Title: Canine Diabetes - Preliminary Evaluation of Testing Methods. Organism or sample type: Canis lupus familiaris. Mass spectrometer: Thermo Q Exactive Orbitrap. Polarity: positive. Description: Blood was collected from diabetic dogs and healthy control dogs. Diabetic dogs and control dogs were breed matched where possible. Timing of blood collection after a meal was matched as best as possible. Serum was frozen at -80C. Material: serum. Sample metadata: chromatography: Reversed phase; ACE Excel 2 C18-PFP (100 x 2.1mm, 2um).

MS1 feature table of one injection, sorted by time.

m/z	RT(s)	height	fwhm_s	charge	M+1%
236.095	73	1.4e5	3	-	-
85.065	73	1.4e5	10	-	-
230.982	73	1.3e5	6	-	-
111.020	73	1.3e5	5	-	-
100.510	73	1.3e5	5	-	-
194.040	73	1.2e5	5	-	-
134.023	73	1.2e5	3	-	-
211.038	73	1.1e5	4	-	-
128.951	73	9.1e4	7	-	-
107.040	73	9.0e4	4	-	-
101.031	73	8.0e4	4	-	-
214.983	73	8.0e4	4	-	-
125.018	73	7.6e4	4	-	-
143.081	74	9.1e5	3	-	-
98.512	74	5.3e5	6	-	-
212.102	74	4.7e5	2	-	-
134.081	74	4.1e5	3	-	-
134.117	74	3.5e5	3	-	-
179.013	74	2.2e5	6	-	-
156.102	74	2.1e5	3	-	-
174.034	74	1.3e5	6	-	-
131.974	74	1.3e5	62	-	-
156.076	74	1.2e5	2	-	-
156.063	74	1.1e5	4	-	-
202.029	74	9.5e4	5	-	-
207.008	74	8.5e4	6	-	-
244.111	75	6.7e5	4	-	-
132.102	75	3.4e5	3	-	-
192.105	75	2.2e5	3	-	-
242.161	75	2.0e5	4	-	-
170.976	75	1.6e5	4	-	-
245.063	75	1.6e5	3	-	-
172.957	75	1.4e5	26	-	-
212.004	75	1.2e5	5	-	-
204.086	75	1.1e5	47	-	-
88.039	76	6.0e5	3	-	-
102.091	76	5.5e5	4	-	-
159.076	76	4.2e5	4	-	-
202.051	76	1.5e5	4	-	-
143.107	76	1.4e5	63	-	-
84.081	76	1.2e5	6	-	-
177.980	76	1.1e5	57	-	-
144.102	76	8.5e5	3	-	-
157.097	76	8.4e5	4	-	-
167.037	76	4.1e5	3	-	-
126.091	76	1.4e5	4	-	-
260.196	76	8.0e4	4	-	-
130.050	77	9.5e5	4	-	-
172.060	77	8.1e5	4	1	9
134.534	77	6.3e5	4	-	-
143.539	77	5.8e5	4	-	-
132.031	77	5.0e5	4	-	-
234.144	77	3.2e5	4	-	-
273.039	77	1.1e5	3	-	-
185.023	77	8.6e4	29	-	-
135.065	77	8.2e4	9	-	-
123.026	78	2.9e5	4	-	-
130.008	78	2.7e5	64	-	-
86.060	78	2.7e5	12	-	-
155.081	78	2.0e5	3	-	-
147.076	78	8.5e4	7	-	-
102.034	79	8.8e5	19	-	-
92.522	79	2.2e5	63	-	-
180.989	79	1.4e5	64	-	-
162.997	79	1.3e5	47	-	-
82.537	79	1.3e5	10	-	-
231.170	79	1.1e5	3	-	-
212.139	79	7.9e4	7	-	-
167.013	80	5.2e5	53	-	-
265.111	80	2.3e5	6	1	17
194.048	80	2.0e5	4	-	-
148.060	80	1.8e5	3	-	-
183.988	80	1.2e5	79	-	-
151.034	80	1.2e5	19	-	-
139.030	80	1.0e5	3	-	-
120.024	80	3.8e5	57	-	-
148.018	80	1.7e5	60	-	-
111.055	80	1.7e5	5	-	-
245.149	80	1.6e5	4	-	-
100.029	80	1.5e5	53	-	-
145.035	80	1.4e5	21	-	-
140.046	80	1.2e5	4	-	-
90.977	80	1.2e5	51	-	-
124.040	80	1.1e5	21	-	-
224.095	80	1.0e5	4	-	-
88.521	80	9.0e4	56	-	-
147.113	80	9.0e4	4	-	-
102.536	80	8.5e4	18	-	-
227.086	80	7.6e4	4	-	-
110.060	81	1.9e5	6	-	-
205.034	81	1.4e5	11	-	-
240.071	81	1.1e5	9	-	-
162.076	81	8.8e4	9	-	-
247.092	82	4.8e5	4	-	-
115.050	82	2.9e5	6	-	-
176.128	82	1.6e5	5	-	-
126.026	82	1.6e5	3	-	-
91.024	82	1.3e5	64	-	-
146.045	82	1.3e5	4	-	-
177.039	82	1.0e5	7	-	-
116.528	82	9.4e4	7	-	-
114.518	82	8.9e4	3	-	-
157.047	82	8.2e4	10	-	-
269.074	83	2.5e5	3	-	-
129.066	83	2.4e5	4	-	-
186.981	83	2.2e5	60	-	-
200.995	83	1.3e5	48	-	-
172.040	84	9.5e5	4	2	26
255.097	84	1.2e5	4	-	-
74.023	84	1.1e5	4	-	-
100.932	84	8.9e4	65	-	-
171.138	84	7.8e4	61	-	-
176.013	84	7.5e4	51	-	-
234.010	85	2.3e5	4	1	14
170.024	85	2.2e5	4	-	-
132.003	85	1.9e5	51	-	-
110.009	85	1.6e5	64	-	-
188.035	85	1.5e5	4	-	-
97.968	85	9.3e4	79	-	-
102.013	85	7.9e4	28	-	-
132.113	85	3.7e5	4	-	-
141.091	85	1.3e5	156	-	-
123.048	85	1.0e5	4	-	-
145.000	85	8.2e4	57	-	-
209.055	86	3.0e5	4	-	-
170.515	86	1.6e5	4	-	-
183.042	86	1.5e5	4	-	-
162.528	86	1.5e5	4	-	-
155.045	86	1.3e5	4	-	-
329.028	86	9.6e4	4	-	-
179.045	86	9.2e4	4	-	-
160.026	86	8.2e4	4	-	-
131.045	87	3.4e5	4	-	-
176.055	87	1.1e5	5	-	-
186.069	87	7.7e4	3	-	-
174.038	88	2.8e5	4	-	-
180.086	88	1.5e5	66	-	-
229.118	88	1.4e5	4	-	-
225.090	88	1.1e5	3	-	-
128.070	89	4.0e5	6	1	8
156.063	89	2.4e5	5	-	-
107.070	89	2.2e5	4	-	-
124.097	89	2.2e5	4	-	-
212.103	89	1.0e5	5	-	-
89.060	89	8.4e4	5	-	-
176.128	89	2.2e5	4	-	-
150.077	89	1.4e5	3	-	-
202.107	89	1.1e5	9	-	-
142.961	89	1.0e5	7	-	-
208.094	89	1.0e5	6	-	-
159.076	91	3.6e5	4	-	-
121.072	91	1.4e5	24	-	-
137.027	92	4.6e5	4	-	-
119.016	92	9.3e4	4	-	-
159.008	92	8.9e4	7	-	-
187.964	92	7.9e4	79	-	-
176.972	93	1.5e5	63	-	-
224.095	93	9.6e4	4	-	-
569.180	94	6.6e5	4	1	23
358.055	94	4.6e5	4	1	13
112.087	94	2.6e5	4	-	-
143.058	94	2.3e5	4	-	-
413.163	94	2.2e5	6	-	-
429.625	94	2.1e5	3	-	-
108.536	94	1.9e5	6	-	-
111.039	94	1.8e5	6	-	-
302.097	94	1.7e5	4	-	-
186.956	94	1.6e5	64	-	-
79.520	94	1.6e5	57	-	-
101.528	94	1.5e5	26	-	-
186.047	94	1.4e5	4	-	-
88.525	94	1.3e5	57	-	-
374.027	94	1.2e5	4	-	-
257.099	94	1.2e5	4	-	-
186.076	94	1.0e5	6	-	-
70.065	94	9.6e4	4	-	-
293.076	95	3.8e5	4	2	27
135.945	95	2.6e5	66	-	-
124.063	95	2.5e5	4	-	-
320.108	95	1.9e5	4	-	-
171.040	95	1.8e5	5	-	-
138.055	95	1.6e5	5	-	-
414.162	95	1.3e5	3	-	-
81.045	95	1.3e5	5	-	-
184.071	95	1.2e5	4	-	-
391.181	95	1.1e5	4	-	-
90.020	95	9.9e4	57	-	-
258.109	95	8.3e4	3	-	-
517.188	96	4.8e5	3	-	-
169.060	96	2.1e5	5	-	-
217.129	96	1.4e5	5	-	-
154.061	96	1.2e5	4	-	-
163.048	96	1.1e5	6	-	-
167.977	96	9.4e4	73	-	-
263.171	96	8.5e4	3	-	-
539.170	96	8.3e4	3	-	-
190.002	96	7.9e4	47	-	-
143.070	97	1.4e5	79	-	-
259.128	97	1.1e5	6	-	-
142.962	98	1.2e5	7	-	-
131.034	98	5.7e5	5	-	-
123.518	98	2.1e5	4	-	-
174.112	98	2.0e5	5	-	-
157.974	98	2.0e5	83	-	-
135.026	98	1.3e5	5	-	-
96.044	98	1.1e5	6	-	-
114.513	98	8.3e4	4	-	-
109.520	98	8.0e4	6	-	-
214.986	98	7.7e4	4	-	-
158.117	99	4.2e5	5	1	8
115.047	99	1.3e5	4	-	-
126.021	99	1.2e5	4	-	-
106.041	99	1.2e5	4	-	-
175.027	99	9.0e4	3	-	-
103.539	99	8.0e4	3	-	-
111.092	100	4.6e5	4	-	-
86.096	100	3.1e5	5	-	-
149.081	100	1.8e5	5	-	-
118.050	101	1.8e5	6	-	-
269.124	101	8.1e4	4	-	-
155.081	102	4.8e5	4	-	-
176.128	102	1.2e5	4	-	-
163.965	102	8.2e4	57	-	-
227.138	103	1.7e5	4	-	-
125.032	103	1.3e5	4	-	-
260.087	104	1.7e5	4	-	-
128.046	104	9.4e4	4	-	-
172.040	104	3.0e5	5	1	9
130.034	104	2.2e5	3	-	-
120.065	104	2.1e5	5	-	-
184.058	104	1.5e5	5	-	-
158.129	104	1.5e5	4	-	-
195.116	104	1.5e5	5	-	-
146.117	104	1.3e5	5	-	-
160.972	104	1.0e5	62	-	-
234.946	104	9.7e4	26	-	-
89.071	105	1.6e5	5	-	-
160.096	105	1.1e5	6	-	-
186.112	106	8.4e4	6	-	-
143.118	107	7.7e5	9	1	8
226.128	107	1.0e5	4	-	-
156.065	107	8.9e4	6	-	-
258.108	108	2.6e5	5	-	-
146.042	108	2.1e5	5	-	-
231.083	108	1.1e5	3	-	-
208.063	108	9.2e5	4	1	6
259.092	108	7.9e5	4	-	-
123.026	108	5.0e5	5	-	-
143.539	108	5.0e5	4	-	-
84.044	108	5.0e5	5	-	-
229.974	108	4.8e5	4	1	8
109.028	108	4.5e5	5	-	-
100.023	108	4.0e5	5	-	-
111.531	108	3.8e5	5	-	-
190.082	108	3.5e5	5	-	-
120.536	108	3.3e5	5	-	-
232.012	108	3.1e5	4	-	-
178.541	108	2.9e5	3	-	-
214.002	108	2.8e5	5	-	-
132.031	108	2.7e5	4	-	-
271.000	108	2.5e5	4	-	-
230.045	108	2.3e5	4	-	-
114.021	108	2.2e5	4	-	-
125.529	108	2.1e5	5	-	-
253.121	108	1.8e5	4	-	-
135.036	108	1.6e5	5	-	-
189.087	108	1.2e5	5	-	-
169.536	108	1.1e5	3	-	-
142.962	108	1.1e5	19	-	-
185.030	108	1.0e5	4	-	-
91.018	108	9.0e4	4	-	-
255.028	108	7.8e4	5	-	-
227.998	108	7.5e4	4	-	-
226.079	109	1.4e5	4	-	-
161.044	109	1.2e5	79	-	-
142.097	110	7.5e5	3	-	-
89.060	110	8.4e4	5	-	-
154.932	110	7.5e4	28	-	-
147.065	111	1.5e5	5	-	-
169.046	111	1.1e5	3	-	-
122.528	111	1.0e5	4	-	-
110.060	111	9.0e4	5	-	-
131.534	111	7.6e4	4	-	-
145.133	112	2.3e5	5	-	-
188.128	112	1.5e5	4	-	-
190.953	112	9.8e4	28	-	-
211.931	112	8.3e4	28	-	-
213.969	112	7.7e4	26	-	-
200.091	113	8.8e5	5	1	9
172.943	113	2.3e5	28	-	-
121.072	113	2.2e5	22	-	-
97.008	113	1.3e5	60	-	-
168.065	114	8.0e5	4	1	8
114.055	114	7.1e5	5	1	6
210.060	114	4.6e5	4	-	-
154.047	114	3.9e5	8	-	-
145.513	114	3.6e5	4	-	-
215.016	114	2.4e5	4	-	-
195.958	114	2.2e5	25	-	-
147.029	114	2.1e5	4	-	-
175.023	114	1.7e5	4	-	-
150.054	114	1.5e5	4	-	-
157.021	114	1.1e5	4	-	-
193.034	114	1.0e5	4	-	-
177.123	114	7.5e4	5	-	-
129.018	114	3.6e5	4	-	-
147.076	114	1.5e5	4	-	-
154.518	114	9.1e4	5	-	-
170.048	116	3.2e5	3	-	-
175.002	116	2.9e5	9	-	-
135.011	116	2.7e5	3	-	-
125.506	116	2.5e5	3	-	-
153.021	116	1.5e5	4	-	-
134.512	116	1.4e5	3	-	-
176.980	118	9.5e4	49	-	-
147.113	118	8.4e4	4	-	-
175.108	119	7.7e4	4	-	-
109.076	119	3.0e5	5	-	-
177.063	119	1.3e5	4	-	-
286.121	119	1.1e5	5	-	-
100.515	120	7.8e5	5	-	-
131.018	120	7.4e5	4	-	-
186.991	120	5.9e5	5	-	-
138.043	120	4.7e5	4	-	-
115.007	120	4.4e5	5	-	-
273.084	120	2.9e5	3	-	-
205.001	120	1.9e5	5	-	-
147.003	120	1.9e5	4	-	-
110.022	120	1.7e5	5	-	-
177.007	120	1.6e5	6	-	-
183.051	120	1.4e5	4	-	-
174.968	120	1.3e5	4	-	-
165.014	120	1.2e5	5	-	-
191.013	120	1.2e5	6	-	-
126.524	120	1.1e5	4	-	-
118.526	120	1.1e5	5	-	-
220.998	120	1.1e5	4	-	-
140.986	120	1.1e5	5	-	-
133.017	120	1.0e5	5	-	-
168.088	120	9.5e4	5	-	-
91.510	120	9.5e4	5	-	-
122.013	120	9.4e4	3	-	-
121.530	120	9.4e4	5	-	-
188.029	120	9.3e4	4	-	-
239.010	120	9.1e4	5	-	-
243.017	120	8.1e4	3	-	-
111.517	120	7.7e4	4	-	-
117.519	120	7.7e4	4	-	-
112.023	121	4.0e5	6	-	-
152.070	122	6.3e5	4	-	-
178.144	122	9.3e4	5	-	-
131.081	123	9.5e5	4	1	6
161.024	123	7.2e5	3	-	-
156.069	123	2.9e5	4	-	-
139.042	123	2.8e5	3	-	-
121.032	123	2.7e5	3	-	-
127.522	123	1.8e5	4	-	-
188.128	123	1.6e5	5	-	-
118.517	123	1.1e5	3	-	-
116.107	124	1.7e5	7	-	-
153.063	125	1.9e5	5	-	-
93.015	125	9.8e4	22	-	-
104.026	126	1.1e5	5	-	-
192.068	126	8.2e4	4	-	-
124.028	127	8.0e5	3	-	-
176.051	127	7.3e5	3	-	-
110.528	127	7.2e5	4	-	-
207.017	127	6.0e5	5	1	5
144.541	127	5.6e5	3	-	-
149.018	127	5.4e5	3	-	-
101.523	127	4.1e5	4	-	-
247.048	127	4.1e5	3	-	-
293.054	127	3.4e5	3	-	-
263.021	127	2.7e5	3	-	-
133.535	127	2.4e5	3	-	-
167.029	127	2.3e5	5	-	-
193.028	127	2.3e5	5	-	-
177.087	127	2.2e5	4	-	-
97.991	127	2.2e5	6	-	-
184.028	127	2.1e5	5	-	-
199.069	127	2.0e5	3	-	-
184.992	127	1.9e5	5	-	-
161.012	127	1.9e5	5	-	-
135.536	127	1.8e5	3	-	-
83.022	127	1.8e5	23	-	-
195.024	127	1.7e5	5	-	-
166.017	127	1.7e5	4	-	-
113.533	127	1.7e5	5	-	-
143.001	127	1.7e5	3	-	-
173.029	127	1.7e5	5	-	-
233.059	127	1.6e5	3	-	-
159.076	127	1.4e5	5	-	-
99.020	127	1.3e5	3	-	-
202.984	127	1.3e5	4	-	-
253.066	127	1.2e5	3	-	-
139.018	127	1.2e5	5	-	-
191.040	127	1.1e5	5	-	-
265.059	127	1.1e5	3	-	-
246.006	127	1.1e5	5	-	-
92.518	127	1.0e5	5	-	-
